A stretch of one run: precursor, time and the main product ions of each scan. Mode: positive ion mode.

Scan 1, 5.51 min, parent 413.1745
97.0987 [4380]; 123.1069 [3904]; 133.0637 [3809]; 144.0615 [3618]; 152.0823 [5142]; 165.0959 [4189]; 225.0671 [4951]; 234.0838 [4666]; 250.2560 [4285]; 262.2604 [6191]; 264.2662 [3904]; 279.1632 [3713]; 280.2758 [4475]; 310.8525 [4189]; 314.8271 [4285]; 322.9940 [10000]; 328.9529 [4380]; 337.4183 [4189]; 370.1669 [5522]; 378.8564 [4094]; 387.1767 [4475]; 411.2536 [4856]

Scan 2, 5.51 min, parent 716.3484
162.1350 [2612]; 269.1451 [4626]; 276.2677 [10000]; 277.2874 [2910]; 278.2793 [3657]; 295.2753 [3284]; 311.1122 [3059]; 333.2083 [3359]; 387.1297 [2761]; 407.1267 [2761]; 434.1511 [3508]; 504.8196 [3284]; 526.7874 [2910]; 530.4896 [4329]; 540.7803 [2612]; 564.9036 [3359]; 603.7004 [2986]; 605.0656 [2910]; 614.0188 [3433]; 619.7731 [2686]; 627.7065 [2761]; 658.7185 [2910]

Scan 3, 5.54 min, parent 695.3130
107.9700 [3181]; 260.2113 [3364]; 261.0275 [4727]; 261.2205 [2727]; 381.2036 [4272]; 404.2841 [3091]; 413.2685 [3181]; 417.8426 [3455]; 420.2546 [3091]; 424.2874 [3091]; 425.0872 [2817]; 427.8782 [4819]; 437.2002 [3000]; 473.2557 [4182]; 535.8802 [3274]; 553.6957 [3091]; 554.8016 [3364]; 559.0572 [5361]; 580.2050 [5635]; 584.9611 [3181]; 635.2084 [3274]; 695.3217 [10000]

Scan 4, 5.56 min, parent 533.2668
135.1170 [4627]; 152.1532 [5076]; 163.1474 [5671]; 187.1131 [7464]; 201.2080 [7166]; 207.0660 [5224]; 230.0718 [4029]; 233.0673 [5522]; 275.1202 [6420]; 287.1369 [5076]; 288.1597 [9254]; 345.1793 [4478]; 350.8789 [5671]; 361.9977 [6268]; 363.2294 [5373]; 440.8026 [4029]; 452.2466 [5671]; 470.3195 [5971]; 476.9817 [4627]; 481.8889 [10000]; 504.8588 [4478]; 528.7433 [6420]

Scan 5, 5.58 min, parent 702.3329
123.1176 [1155]; 155.0441 [1039]; 177.1035 [878]; 178.1327 [924]; 219.2079 [854]; 231.2113 [924]; 245.2254 [1271]; 251.2324 [901]; 260.2370 [1432]; 261.0334 [3232]; 261.0532 [947]; 262.2520 [10000]; 262.3117 [1201]; 263.2547 [2979]; 264.2770 [1271]; 278.2488 [1385]; 279.2623 [970]; 280.2645 [2910]; 281.2625 [924]; 360.2463 [1155]; 483.2485 [1085]; 699.3602 [2079]

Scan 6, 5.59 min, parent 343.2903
95.0879 [1035]; 105.0714 [991]; 109.0978 [905]; 133.0978 [840]; 137.0533 [884]; 165.1671 [2413]; 172.1118 [840]; 181.9813 [970]; 183.1713 [1357]; 189.0867 [1035]; 196.9534 [776]; 201.1712 [927]; 207.1032 [776]; 210.1217 [840]; 229.8363 [1142]; 230.9179 [1035]; 238.8517 [840]; 240.2322 [10000]; 241.2365 [2563]; 242.2424 [797]; 261.9507 [840]; 330.8863 [970]

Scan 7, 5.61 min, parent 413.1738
58.0231 [1411]; 64.9354 [1124]; 119.0833 [1244]; 123.0824 [1148]; 131.0712 [1220]; 136.1044 [1220]; 162.0663 [1436]; 214.9588 [1100]; 223.1003 [1244]; 234.2265 [1077]; 262.2528 [10000]; 263.2557 [3037]; 280.2632 [3276]; 299.1680 [1292]; 322.9944 [4258]; 323.3807 [1172]; 323.6528 [1124]; 341.0010 [2512]; 366.0305 [3994]; 366.2095 [1148]; 372.9285 [1411]; 384.0445 [2129]

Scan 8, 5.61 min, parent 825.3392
245.2238 [1960]; 251.2420 [2009]; 262.2567 [5244]; 263.2565 [1863]; 279.1527 [2500]; 281.2650 [1863]; 298.2681 [1863]; 334.1530 [2695]; 351.0467 [2303]; 366.0353 [4707]; 384.0444 [1960]; 385.0492 [2009]; 407.3107 [1960]; 501.0380 [1814]; 528.0836 [10000]; 553.2783 [2646]; 603.2836 [1960]; 663.2985 [1912]; 704.0734 [2402]; 748.3236 [1912]; 764.2888 [5000]; 766.2944 [2108]

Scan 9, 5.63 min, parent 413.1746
119.0902 [2700]; 161.0796 [2900]; 165.1083 [2300]; 183.0489 [2150]; 214.9676 [2250]; 241.0532 [2450]; 253.0751 [2250]; 262.2538 [10000]; 263.2548 [3049]; 265.2697 [2350]; 275.1203 [2450]; 280.2596 [3101]; 300.2927 [2050]; 314.1699 [2200]; 333.8692 [2400]; 340.9950 [3501]; 350.0704 [2100]; 366.0513 [7300]; 370.8980 [4250]; 379.8714 [2600]; 384.0531 [4800]; 387.0859 [2100]

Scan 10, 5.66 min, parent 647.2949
96.0833 [1804]; 121.0987 [1412]; 141.0126 [1686]; 239.1228 [1882]; 262.2532 [2666]; 263.2533 [1960]; 270.0731 [2825]; 272.0785 [1412]; 333.0081 [1530]; 350.0393 [6943]; 364.1901 [1608]; 368.0497 [10000]; 369.0539 [3059]; 375.1576 [1921]; 385.8145 [1530]; 392.0439 [1530]; 419.2390 [1451]; 437.1833 [1451]; 476.2738 [1451]; 478.1565 [2196]; 487.0237 [1490]; 629.3026 [1608]

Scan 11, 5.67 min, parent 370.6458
122.0314 [4900]; 126.9614 [5000]; 127.0457 [5200]; 133.0819 [4199]; 135.1125 [4299]; 136.9330 [4399]; 156.0422 [5498]; 191.1755 [4399]; 238.9628 [4399]; 244.9503 [4600]; 250.2494 [4700]; 262.2594 [10000]; 268.2737 [4299]; 275.1271 [6099]; 280.2577 [4700]; 280.9750 [7900]; 301.9439 [5498]; 309.1385 [4700]; 318.8798 [4299]; 324.8681 [4399]; 349.8323 [4399]; 368.2810 [4299]

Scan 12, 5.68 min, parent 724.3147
189.1307 [875]; 262.2519 [1245]; 283.0240 [798]; 287.0258 [875]; 295.8190 [817]; 321.2762 [875]; 427.0594 [9126]; 431.0788 [778]; 437.1849 [1031]; 437.2790 [778]; 445.0708 [10000]; 445.1480 [856]; 446.0710 [2627]; 448.0831 [778]; 464.1591 [934]; 470.5401 [1070]; 534.5493 [798]; 592.1554 [934]; 593.7499 [837]; 685.4813 [1089]; 706.3192 [1070]; 707.3187 [778]

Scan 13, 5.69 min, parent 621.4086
167.1016 [875]; 170.0450 [1099]; 185.1338 [1076]; 237.1877 [1076]; 262.1992 [829]; 276.0390 [1121]; 360.8552 [829]; 362.8392 [829]; 365.1707 [1009]; 377.9926 [852]; 392.1936 [1009]; 401.9501 [1188]; 416.4968 [942]; 430.8102 [919]; 437.2023 [1009]; 486.6987 [875]; 491.4966 [1031]; 492.0440 [829]; 495.3608 [829]; 495.5956 [852]; 556.3213 [1211]; 621.4166 [10000]

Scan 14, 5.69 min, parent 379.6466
126.0234 [6729]; 165.1187 [7090]; 169.1197 [7271]; 171.0601 [7456]; 173.0743 [7271]; 194.9754 [6729]; 219.0903 [6548]; 221.9603 [6548]; 230.9998 [7998]; 260.2369 [6909]; 262.2457 [7998]; 302.9338 [6729]; 303.0793 [6729]; 303.9844 [7456]; 313.1444 [7090]; 320.2211 [8184]; 332.0173 [10000]; 347.9883 [8911]; 354.0105 [7637]; 356.6518 [8911]; 363.1084 [7998]; 377.2593 [7998]

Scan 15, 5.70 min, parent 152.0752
105.0327 [3923]; 105.0694 [2539]; 106.0654 [3000]; 110.0125 [2000]; 114.0402 [4385]; 115.0414 [1230]; 116.9315 [3384]; 121.0440 [3923]; 124.0094 [3691]; 130.9573 [2769]; 131.9477 [2922]; 134.9422 [10000]; 138.0175 [1154]; 139.0741 [2847]; 147.0195 [2153]; 148.9784 [2000]

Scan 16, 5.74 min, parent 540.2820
71.9763 [2179]; 93.0733 [1678]; 99.0557 [1571]; 108.0815 [1500]; 117.0696 [1786]; 133.0885 [1678]; 184.0707 [1393]; 244.8844 [1643]; 245.2240 [1571]; 261.0365 [2607]; 262.2513 [10000]; 264.2521 [1500]; 265.0749 [1393]; 280.2672 [1821]; 283.1103 [1643]; 293.1714 [1750]; 326.9983 [1750]; 386.4748 [1500]; 395.0479 [1536]; 407.2139 [1643]; 455.1502 [1678]; 537.2997 [1536]

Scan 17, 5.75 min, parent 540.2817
97.0846 [1323]; 104.1085 [1177]; 120.0909 [1353]; 122.0949 [1559]; 188.1544 [1500]; 193.1949 [1412]; 243.0657 [1147]; 254.9401 [1088]; 262.2528 [10000]; 263.2492 [3589]; 264.2719 [1617]; 319.9677 [1559]; 321.1401 [1088]; 344.9756 [1177]; 356.8541 [1294]; 364.0565 [1471]; 374.0936 [1265]; 374.8755 [1442]; 379.8128 [1294]; 406.8003 [1323]; 472.0862 [1530]; 537.3682 [1030]

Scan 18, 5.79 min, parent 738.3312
183.0649 [1503]; 224.1270 [1242]; 253.0687 [1144]; 276.2669 [1503]; 316.2653 [1405]; 321.0511 [1242]; 351.1324 [1046]; 354.7707 [1242]; 392.8714 [1405]; 422.1616 [1177]; 427.0589 [1340]; 427.1079 [1307]; 428.0634 [1797]; 430.0623 [1471]; 437.1918 [1635]; 445.0668 [10000]; 446.0764 [1765]; 461.0335 [1209]; 466.9285 [1307]; 496.4816 [1307]; 591.1090 [1340]; 720.3162 [1960]

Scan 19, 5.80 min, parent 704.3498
53.0363 [1070]; 133.9510 [1045]; 135.0105 [945]; 175.1066 [895]; 197.1321 [945]; 200.1449 [920]; 239.1439 [945]; 247.1666 [1567]; 247.2542 [1219]; 261.0424 [995]; 264.2682 [10000]; 265.2730 [2015]; 266.2688 [945]; 282.2810 [2090]; 288.9202 [1020]; 324.3762 [945]; 337.2341 [1045]; 388.2886 [1169]; 437.1892 [2313]; 438.2015 [1841]; 454.1911 [1020]; 495.0721 [995]

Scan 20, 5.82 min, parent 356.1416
110.0187 [3044]; 131.0036 [2947]; 147.0329 [5894]; 151.1140 [2367]; 156.0390 [6377]; 158.9977 [2803]; 170.0344 [2754]; 175.1173 [2463]; 182.0338 [2416]; 194.0911 [2512]; 210.0467 [2803]; 228.0498 [3479]; 261.0142 [2463]; 262.1635 [2656]; 275.1192 [10000]; 277.1410 [2561]; 279.0389 [2512]; 293.0528 [3672]; 311.0665 [4976]; 313.1445 [6040]; 315.0984 [2367]; 315.1620 [2803]

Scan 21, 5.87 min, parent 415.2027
119.0860 [8525]; 131.0027 [6313]; 133.0656 [10000]; 156.0345 [4316]; 175.0276 [4526]; 187.0341 [3999]; 191.0238 [3474]; 205.1347 [3369]; 209.0209 [4106]; 221.0228 [4736]; 222.9069 [3369]; 262.0763 [3789]; 264.1749 [3894]; 284.0355 [4421]; 302.1475 [3789]; 308.0716 [3474]; 313.9228 [4736]; 333.1529 [4736]; 344.3660 [5264]; 354.2272 [3684]; 358.3109 [3579]; 371.2312 [4106]

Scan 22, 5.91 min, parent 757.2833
261.0496 [3220]; 279.0391 [2260]; 287.1908 [2260]; 309.0403 [2373]; 321.0468 [10000]; 322.0470 [2429]; 339.0827 [2317]; 381.1292 [2825]; 411.0913 [2656]; 437.0930 [5537]; 453.1019 [2260]; 455.1042 [7964]; 456.1106 [2656]; 459.1025 [3276]; 473.1207 [2485]; 485.1143 [2881]; 500.0092 [2429]; 557.2788 [2485]; 589.3925 [2373]; 595.2441 [2542]; 699.3386 [2260]; 714.3190 [2373]

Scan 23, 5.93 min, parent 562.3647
104.1061 [10000]; 106.9527 [2532]; 132.1024 [5972]; 135.1170 [2532]; 184.0716 [2661]; 231.0965 [2856]; 236.1330 [2727]; 263.1280 [4155]; 307.1817 [3572]; 315.1727 [2532]; 321.0513 [3118]; 352.2336 [2598]; 365.2770 [2661]; 392.9190 [3118]; 437.2870 [2986]; 456.2767 [3181]; 470.7946 [3247]; 475.2056 [2532]; 504.3269 [2598]; 505.2245 [2598]; 520.2741 [2661]; 562.3713 [7988]

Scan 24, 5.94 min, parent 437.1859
136.0627 [1130]; 147.0798 [1356]; 183.1755 [932]; 184.0710 [876]; 223.1450 [1130]; 235.1300 [1045]; 235.1658 [1017]; 238.0498 [1526]; 305.2245 [1158]; 306.0561 [1215]; 307.2272 [1215]; 323.3594 [1328]; 324.1581 [932]; 332.1296 [1130]; 335.2164 [1130]; 345.1684 [961]; 361.0972 [932]; 371.1934 [1045]; 374.1807 [1102]; 375.2206 [1102]; 434.5279 [1554]; 437.1922 [10000]

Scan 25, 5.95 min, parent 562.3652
104.1067 [2216]; 105.1082 [2754]; 132.1085 [3232]; 178.1064 [2455]; 184.0748 [2395]; 198.0137 [2275]; 219.1463 [2935]; 237.0742 [2515]; 249.1737 [4011]; 252.2148 [2695]; 258.2787 [2275]; 263.1281 [2395]; 297.1418 [2815]; 329.2305 [2455]; 350.1972 [2395]; 386.1507 [2935]; 411.2853 [3833]; 424.1067 [2695]; 455.8051 [2395]; 461.4785 [2935]; 476.2303 [2335]; 562.3682 [10000]

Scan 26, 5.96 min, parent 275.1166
109.0605 [3252]; 117.0720 [3577]; 123.0802 [4473]; 124.9857 [5283]; 131.0022 [10000]; 133.0681 [3577]; 137.0535 [3252]; 149.0111 [3252]; 156.0363 [4878]; 177.0401 [3984]; 178.0134 [3333]; 184.1232 [3416]; 186.0530 [3984]; 192.1095 [3660]; 199.9284 [4309]; 203.0815 [4714]; 210.8842 [3740]; 213.0082 [3577]; 234.9471 [3333]; 237.0405 [4146]; 238.9227 [3496]; 252.8727 [3577]

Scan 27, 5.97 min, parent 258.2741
121.1075 [3303]; 130.0093 [4260]; 132.0827 [6870]; 133.0859 [10000]; 134.0918 [3652]; 141.0740 [3044]; 142.0734 [3740]; 146.0942 [3218]; 147.1015 [3130]; 158.9245 [3303]; 182.9036 [3652]; 182.9332 [3044]; 198.9212 [4175]; 199.9115 [2957]; 200.9283 [3218]; 212.1405 [2783]; 216.9449 [4087]; 218.9459 [3391]; 219.0107 [2783]; 234.9552 [2957]; 236.0181 [4434]; 252.9613 [3479]

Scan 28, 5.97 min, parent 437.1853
123.0758 [5568]; 133.0773 [4809]; 165.1263 [6073]; 177.0693 [4936]; 229.1250 [5949]; 241.0873 [5315]; 249.0857 [5568]; 283.0673 [5315]; 285.0263 [4936]; 303.1198 [10000]; 309.1664 [5697]; 314.8584 [4936]; 317.1157 [4683]; 317.1830 [5820]; 358.8578 [5188]; 360.8665 [5315]; 368.9037 [5062]; 377.2151 [5568]; 400.7896 [6708]; 423.2668 [5188]; 426.1956 [5188]; 435.2502 [7090]

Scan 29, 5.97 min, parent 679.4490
131.0872 [3893]; 132.9877 [4631]; 138.1368 [4422]; 160.1337 [4105]; 165.1621 [4422]; 183.1594 [4422]; 188.1520 [6631]; 199.1440 [4000]; 243.1406 [4000]; 243.2103 [5156]; 261.2206 [4105]; 262.2245 [4000]; 335.2407 [4422]; 337.2698 [4209]; 399.4917 [4316]; 437.1848 [10000]; 438.0950 [4105]; 438.2117 [4209]; 514.0867 [5053]; 518.9042 [4105]; 521.2463 [4105]; 602.1747 [4525]

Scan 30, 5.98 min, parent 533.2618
104.1073 [1979]; 132.0964 [989]; 155.0145 [1096]; 159.1203 [1203]; 190.1338 [1390]; 239.1997 [1042]; 253.1544 [1685]; 279.1521 [1177]; 282.0735 [1069]; 320.2281 [1123]; 344.2076 [1364]; 346.2379 [1390]; 372.2294 [1203]; 389.0858 [1364]; 394.8587 [1150]; 395.3413 [1283]; 408.3600 [1283]; 414.9140 [1016]; 457.2552 [1256]; 493.2675 [936]; 531.0437 [936]; 533.2696 [10000]

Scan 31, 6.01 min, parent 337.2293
127.0385 [7892]; 129.0487 [6664]; 135.0522 [6489]; 135.1193 [8769]; 136.0579 [7892]; 142.0117 [7716]; 147.0846 [7190]; 149.0220 [6489]; 153.0211 [8597]; 159.1127 [7015]; 163.1119 [6839]; 168.9772 [8246]; 188.9746 [8769]; 190.1831 [10000]; 215.1138 [6839]; 224.1312 [7716]; 242.9202 [6839]; 251.0811 [6839]; 260.9113 [7541]; 276.8893 [7366]; 282.9834 [9821]; 334.8664 [8418]

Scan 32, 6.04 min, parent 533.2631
132.1008 [6877]; 157.0983 [7031]; 161.1328 [7346]; 173.1373 [6877]; 235.1660 [7656]; 257.1893 [7031]; 257.8984 [6717]; 275.1140 [7501]; 278.2726 [7346]; 308.2050 [6717]; 331.1839 [6877]; 365.1519 [6877]; 378.4147 [9220]; 381.9891 [7971]; 395.8128 [7346]; 411.3341 [7346]; 436.9963 [10000]; 440.7699 [7811]; 451.9214 [6877]; 476.8651 [7656]; 481.8590 [7656]; 521.8877 [8436]

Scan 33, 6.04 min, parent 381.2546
109.0648 [1749]; 125.0979 [1825]; 140.0194 [2015]; 144.0041 [1940]; 145.0162 [1483]; 154.1263 [2244]; 161.0924 [1635]; 171.0624 [4106]; 173.0822 [4333]; 177.0906 [1978]; 181.0431 [1521]; 190.9995 [1559]; 194.9033 [1521]; 205.1974 [1635]; 227.0181 [1635]; 238.0899 [1711]; 286.8372 [1635]; 304.1616 [1521]; 327.0927 [1597]; 351.8084 [1863]; 368.2277 [1483]; 381.2599 [10000]

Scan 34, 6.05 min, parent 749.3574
321.0553 [2339]; 322.0511 [2749]; 332.1916 [1989]; 333.2263 [2047]; 335.2531 [1462]; 374.2023 [1462]; 395.1913 [1989]; 429.2132 [1754]; 437.1944 [10000]; 438.1913 [1521]; 463.2379 [1754]; 498.8669 [2222]; 499.2538 [1871]; 501.1768 [2280]; 528.5291 [2515]; 535.2769 [2749]; 582.8257 [2573]; 620.9625 [1754]; 633.7296 [1930]; 644.2751 [2222]; 659.6227 [2515]; 693.5618 [2573]

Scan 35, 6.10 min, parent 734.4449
169.1015 [1151]; 193.1149 [1233]; 292.3000 [795]; 321.1299 [959]; 323.1590 [1288]; 336.8546 [1260]; 365.0907 [1014]; 410.9422 [1288]; 437.1949 [10000]; 438.1928 [3726]; 439.1971 [1561]; 441.0620 [959]; 453.6616 [1315]; 465.1800 [850]; 478.0736 [1589]; 491.2185 [959]; 533.2746 [795]; 543.8525 [1041]; 545.2274 [1534]; 565.5652 [1123]; 663.8614 [822]; 667.8521 [822]

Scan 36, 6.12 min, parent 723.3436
135.0547 [2289]; 137.0583 [3492]; 168.1015 [2289]; 225.1716 [2470]; 226.9552 [3312]; 243.0540 [2590]; 307.9641 [3312]; 315.8767 [2530]; 359.6618 [2650]; 413.0031 [2410]; 421.2265 [2349]; 437.1941 [10000]; 438.1978 [7590]; 439.2253 [2470]; 455.1854 [2410]; 461.0045 [2470]; 462.1762 [2349]; 482.9040 [2410]; 494.9582 [2952]; 623.9471 [2410]; 646.0802 [2650]; 646.6166 [2530]

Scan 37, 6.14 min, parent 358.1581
114.9623 [3147]; 117.0245 [2964]; 139.0012 [3271]; 144.0253 [2964]; 147.0266 [3086]; 149.1313 [3086]; 156.0369 [10000]; 191.0184 [3396]; 191.0486 [3210]; 194.1284 [2964]; 196.1077 [2964]; 200.0464 [3025]; 228.0490 [3457]; 237.0680 [3025]; 275.8833 [3086]; 277.1338 [6543]; 278.1458 [3271]; 285.0024 [3518]; 311.0502 [3765]; 312.8904 [3025]; 317.2039 [3025]; 335.1886 [4507]

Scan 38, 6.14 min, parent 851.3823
135.0013 [2549]; 183.1026 [3726]; 185.1227 [3823]; 281.7524 [3235]; 299.1589 [3530]; 321.1653 [3040]; 434.1707 [3137]; 435.1916 [3137]; 435.2663 [3235]; 437.1928 [10000]; 438.1998 [3530]; 453.1696 [6274]; 506.8552 [2942]; 583.0456 [4119]; 636.2260 [3823]; 643.1680 [2549]; 663.7429 [3921]; 676.7072 [2942]; 732.7946 [3726]; 763.3381 [2744]; 784.0656 [2451]; 805.3192 [3921]

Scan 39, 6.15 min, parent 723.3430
131.0893 [3363]; 175.1470 [3363]; 177.0956 [4227]; 267.2149 [3019]; 307.1745 [3277]; 311.1842 [3622]; 311.2309 [3880]; 312.1586 [3105]; 344.2885 [3622]; 384.3337 [3277]; 387.2619 [3363]; 437.1896 [10000]; 438.2112 [3794]; 439.1913 [4742]; 515.2557 [3622]; 521.1231 [3450]; 539.2342 [3363]; 553.8446 [3105]; 589.7451 [3450]; 598.9304 [3191]; 611.8048 [4052]; 649.2648 [3966]

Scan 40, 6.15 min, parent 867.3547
164.9165 [2612]; 235.1289 [3242]; 381.1991 [3423]; 439.1951 [3242]; 447.0551 [3333]; 453.1725 [10000]; 454.1715 [3242]; 455.1801 [2703]; 517.8070 [2252]; 533.2607 [2703]; 578.4745 [3242]; 592.8087 [2883]; 621.8743 [3064]; 699.3594 [3242]; 707.1765 [3965]; 764.9172 [2433]; 765.6495 [2612]; 776.7484 [3064]; 779.9802 [3064]; 822.1990 [3513]; 823.2723 [3064]; 854.8305 [2974]

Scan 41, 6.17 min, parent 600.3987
189.1304 [6343]; 194.9973 [4517]; 260.1369 [4731]; 277.1309 [4194]; 278.2187 [6772]; 284.1092 [5269]; 284.9720 [4194]; 297.2408 [4517]; 298.9728 [5698]; 311.0551 [5483]; 313.1156 [5054]; 317.1790 [4517]; 359.1702 [4194]; 441.7597 [5591]; 477.2204 [4409]; 488.7858 [4731]; 511.2828 [4302]; 518.8218 [4946]; 534.2792 [6772]; 543.7264 [5161]; 582.3978 [10000]; 583.4036 [9893]

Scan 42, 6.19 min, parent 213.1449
111.0440 [2869]; 118.0667 [3936]; 118.9203 [3936]; 120.9562 [2952]; 121.0679 [3689]; 122.0752 [3362]; 123.0138 [2788]; 123.0845 [3606]; 125.0586 [10000]; 126.0634 [3032]; 128.0602 [2788]; 130.0681 [4263]; 133.9234 [3032]; 137.0580 [2869]; 137.0976 [3853]; 138.0664 [3442]; 139.0786 [3525]; 141.0526 [2869]; 169.9876 [4099]; 171.1079 [4343]; 197.9238 [3196]; 208.0437 [3936]

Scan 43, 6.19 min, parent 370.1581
95.0985 [5264]; 109.1040 [5156]; 117.0524 [4736]; 131.0032 [8423]; 141.0360 [6313]; 147.0308 [5366]; 158.0323 [4841]; 162.1979 [5581]; 166.0610 [4841]; 183.0083 [5474]; 191.0334 [7261]; 197.0763 [5054]; 208.1088 [6841]; 217.0459 [5684]; 219.0488 [5054]; 231.1023 [5156]; 268.2611 [10000]; 270.1478 [5366]; 287.7779 [4946]; 289.1338 [7998]; 289.9395 [5156]; 293.0551 [5156]

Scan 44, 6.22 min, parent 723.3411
119.0830 [9243]; 127.0349 [8114]; 189.0151 [10000]; 213.1644 [7924]; 283.2573 [7735]; 313.1433 [9054]; 390.2318 [6978]; 402.2960 [7735]; 421.1920 [8486]; 437.1985 [7356]; 456.3180 [6978]; 479.3351 [6789]; 480.2637 [8303]; 494.1461 [7356]; 519.2064 [9432]; 550.9525 [8114]; 557.6863 [8864]; 564.5510 [9243]; 569.8030 [7167]; 572.2335 [8486]; 611.2129 [6789]; 629.1757 [7356]

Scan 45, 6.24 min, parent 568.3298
82.9006 [1234]; 104.1059 [2257]; 105.1121 [1207]; 145.0972 [1155]; 174.1386 [1417]; 184.0744 [10000]; 184.1003 [1365]; 185.0823 [1312]; 189.0755 [1181]; 229.0944 [1129]; 247.0600 [1129]; 256.1267 [1102]; 267.1885 [1129]; 297.1617 [1129]; 346.2668 [1575]; 361.2817 [1102]; 374.0511 [1287]; 436.9326 [1207]; 437.8150 [1181]; 484.2022 [1155]; 484.7718 [1155]; 550.3321 [1102]

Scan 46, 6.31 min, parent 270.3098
97.9692 [2913]; 98.0027 [3037]; 101.0686 [2974]; 105.0693 [2595]; 107.0864 [2849]; 123.1088 [3037]; 124.0092 [2722]; 133.0587 [3101]; 147.0990 [3291]; 155.0020 [2722]; 156.1844 [2786]; 158.1893 [10000]; 159.0699 [2849]; 159.1905 [2468]; 163.0330 [2849]; 169.0314 [2468]; 184.1086 [2468]; 197.1070 [2913]; 207.0286 [2532]; 213.0893 [2974]; 217.0414 [3164]; 233.8548 [2468]

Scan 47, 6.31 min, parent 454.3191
55.9273 [2664]; 104.1074 [9727]; 109.0687 [2119]; 125.0001 [4565]; 126.0053 [3098]; 133.1001 [2228]; 184.0713 [10000]; 206.0132 [2445]; 240.0929 [2119]; 247.1698 [2174]; 279.1059 [2881]; 280.2976 [2228]; 306.2403 [2174]; 316.3537 [2065]; 330.2457 [2119]; 337.8814 [2881]; 342.2971 [2336]; 354.0848 [2174]; 370.8824 [2336]; 411.2525 [2554]; 451.2521 [2336]; 451.9796 [2283]

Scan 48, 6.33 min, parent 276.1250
107.0883 [3105]; 119.0807 [3560]; 125.0172 [3789]; 131.0057 [6138]; 135.0818 [3865]; 149.0388 [3408]; 149.0944 [3711]; 156.0343 [10000]; 158.0344 [3865]; 158.0820 [3257]; 160.0777 [3408]; 193.0146 [3789]; 198.9232 [3181]; 199.9360 [4243]; 205.1765 [3257]; 205.9127 [3181]; 214.9201 [3940]; 215.1156 [3257]; 216.9403 [3484]; 234.9480 [3257]; 262.0820 [3257]; 274.2495 [3181]

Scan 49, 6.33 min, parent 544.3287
52.0192 [1152]; 104.1061 [3118]; 125.0016 [1798]; 157.0875 [1152]; 164.9211 [1096]; 168.8447 [1517]; 184.0723 [10000]; 185.0815 [1011]; 186.1391 [1011]; 207.1340 [983]; 225.0988 [1011]; 241.1945 [1180]; 294.9967 [1265]; 316.8947 [1152]; 319.1379 [1265]; 338.8910 [1180]; 365.2186 [1208]; 404.4543 [1011]; 405.3073 [1265]; 483.2416 [1068]; 491.9006 [1039]; 540.7820 [1265]

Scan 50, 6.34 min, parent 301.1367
99.0931 [10000]; 105.0710 [7256]; 123.0819 [5967]; 131.0001 [6772]; 133.9461 [7256]; 136.1039 [6450]; 136.9408 [7744]; 145.0993 [7905]; 152.0422 [6450]; 171.0320 [7583]; 173.0892 [6772]; 173.9151 [7256]; 176.9150 [8872]; 184.1134 [6450]; 194.9106 [6289]; 197.0450 [6128]; 197.1176 [8389]; 209.0031 [7905]; 213.1206 [7583]; 227.1219 [6450]; 228.1820 [7417]; 275.1193 [7905]

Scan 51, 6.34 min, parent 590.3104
104.1082 [3765]; 143.0900 [5806]; 146.9797 [4731]; 147.0020 [5806]; 151.1037 [4409]; 168.0620 [3872]; 184.0702 [5591]; 222.1848 [4839]; 240.9473 [4409]; 249.1647 [4409]; 288.2297 [5698]; 291.9757 [5913]; 316.1864 [4839]; 323.1434 [3872]; 367.1420 [4302]; 403.1344 [3872]; 417.2671 [4409]; 497.0302 [6021]; 531.2554 [10000]; 532.2491 [4087]; 533.2731 [3872]; 587.3139 [4194]

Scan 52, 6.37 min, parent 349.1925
91.0664 [4583]; 95.0832 [4375]; 100.0708 [5312]; 118.0692 [4167]; 131.0851 [4583]; 147.0945 [4688]; 157.0984 [6040]; 157.1333 [4583]; 163.1758 [4167]; 165.1291 [4167]; 175.1493 [4688]; 183.0304 [4375]; 187.1435 [4270]; 192.9549 [5000]; 207.0321 [4895]; 221.1518 [4583]; 258.1192 [4895]; 262.8412 [5835]; 276.1882 [5728]; 293.1723 [8022]; 343.8538 [4583]; 349.1952 [10000]

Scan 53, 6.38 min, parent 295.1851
98.9827 [2644]; 104.1068 [2773]; 105.0676 [2773]; 108.0880 [2451]; 109.0690 [2581]; 110.1024 [3743]; 137.0578 [10000]; 138.0658 [2451]; 145.0978 [3354]; 151.0720 [4968]; 164.1382 [2451]; 171.1110 [2839]; 174.1104 [2258]; 175.0992 [2388]; 176.0698 [4065]; 177.9446 [2903]; 179.1094 [3032]; 189.9009 [2969]; 226.1763 [3162]; 233.0921 [2323]; 251.1763 [3291]; 272.1149 [3936]

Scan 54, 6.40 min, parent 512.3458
104.1060 [7246]; 132.1028 [5928]; 229.0975 [2634]; 242.2813 [2993]; 243.2179 [3354]; 249.1841 [2576]; 253.1446 [2935]; 256.3053 [2874]; 261.2263 [3054]; 278.7868 [3232]; 292.9431 [2515]; 335.1357 [2576]; 353.0855 [2993]; 353.1117 [3232]; 403.2993 [3293]; 416.3864 [2754]; 452.8178 [2576]; 454.3057 [2576]; 455.2734 [2634]; 485.7060 [2634]; 503.9868 [2695]; 512.3507 [10000]

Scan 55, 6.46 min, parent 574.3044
105.0693 [2988]; 121.1139 [3293]; 135.1215 [3232]; 143.0785 [2927]; 163.1422 [2866]; 164.9241 [3110]; 171.1157 [3538]; 181.1257 [2561]; 182.9383 [2988]; 183.1214 [2927]; 203.1833 [2683]; 217.1601 [2744]; 260.0569 [2622]; 264.1328 [3049]; 301.1346 [2500]; 364.1515 [2622]; 389.2997 [10000]; 390.3190 [4084]; 483.2614 [2622]; 502.9328 [2988]; 544.3812 [2561]; 572.2678 [2866]

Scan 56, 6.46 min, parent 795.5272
312.8692 [6169]; 326.9804 [5959]; 357.9417 [8938]; 366.0874 [6169]; 412.2298 [6807]; 423.2171 [7448]; 437.1992 [10000]; 469.1114 [6383]; 488.2843 [5745]; 543.8426 [7234]; 564.1737 [7662]; 568.0759 [8510]; 604.9219 [6807]; 611.2189 [7448]; 685.2092 [6169]; 694.8765 [7448]; 702.1938 [5321]; 726.3055 [5745]; 733.0583 [8083]; 753.2148 [5531]; 761.2772 [5321]; 775.0571 [8724]

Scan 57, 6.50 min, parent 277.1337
109.0251 [1917]; 112.9883 [1708]; 124.0491 [2000]; 131.0011 [8833]; 133.0680 [1750]; 142.0235 [1792]; 144.9752 [1792]; 147.0296 [4041]; 149.0139 [3042]; 154.9500 [1750]; 156.0351 [10000]; 156.9758 [1708]; 180.9463 [2084]; 195.1725 [1750]; 198.9304 [1792]; 210.9939 [1792]; 216.9330 [3167]; 222.0193 [2625]; 234.9495 [2500]; 235.1442 [1750]; 236.9514 [1625]; 267.0945 [1625]

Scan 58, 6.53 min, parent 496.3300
97.0279 [615]; 104.1068 [1082]; 124.9988 [1205]; 127.0421 [566]; 149.0221 [603]; 155.0071 [541]; 159.0752 [529]; 164.9192 [504]; 166.0612 [554]; 184.0726 [10000]; 185.0801 [1267]; 203.0276 [517]; 209.0759 [504]; 211.1011 [566]; 213.0983 [566]; 233.0402 [615]; 289.1643 [492]; 307.1295 [541]; 315.2824 [603]; 411.3984 [578]; 440.0929 [603]; 478.3263 [640]

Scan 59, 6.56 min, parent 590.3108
104.1046 [3389]; 146.9808 [3967]; 184.0722 [6694]; 250.2839 [3718]; 264.1299 [3389]; 289.1439 [9092]; 298.1135 [3555]; 322.2830 [3884]; 325.1774 [3718]; 357.1518 [3389]; 367.9448 [4297]; 391.2166 [4546]; 451.1765 [3718]; 465.8586 [3635]; 478.3261 [3389]; 531.2440 [10000]; 532.2440 [5371]; 533.2534 [3884]; 534.2684 [4463]; 581.8837 [3389]; 587.3240 [4297]; 588.3314 [4712]

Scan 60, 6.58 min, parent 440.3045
98.9853 [2266]; 125.1157 [1409]; 136.0117 [1215]; 137.0979 [1105]; 139.0719 [1520]; 172.9487 [1215]; 173.0770 [1520]; 181.1261 [1160]; 197.1158 [1492]; 220.9829 [1243]; 225.1148 [1381]; 236.1620 [1188]; 257.0110 [1243]; 266.2804 [10000]; 267.2845 [2568]; 284.2931 [2266]; 292.1744 [1464]; 367.2048 [1381]; 420.2954 [1133]; 437.2543 [1326]; 438.1954 [1271]; 438.2995 [1768]

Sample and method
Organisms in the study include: Acropora, Porites
Acquired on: maXis
Study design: Coral holobionts on remote reef islands were sampled along transects across the interface with competing algae or other corals. Samples A to E run from coral, through the interaction zone, into the competitor. The study tests how self versus non-self interactions change the coral metabolome.
Transect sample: B
Material: coral or algae tissue disc
Extract: 70% methanol
Setting: Flint island
Method: maXis qTOF positive mode
Title: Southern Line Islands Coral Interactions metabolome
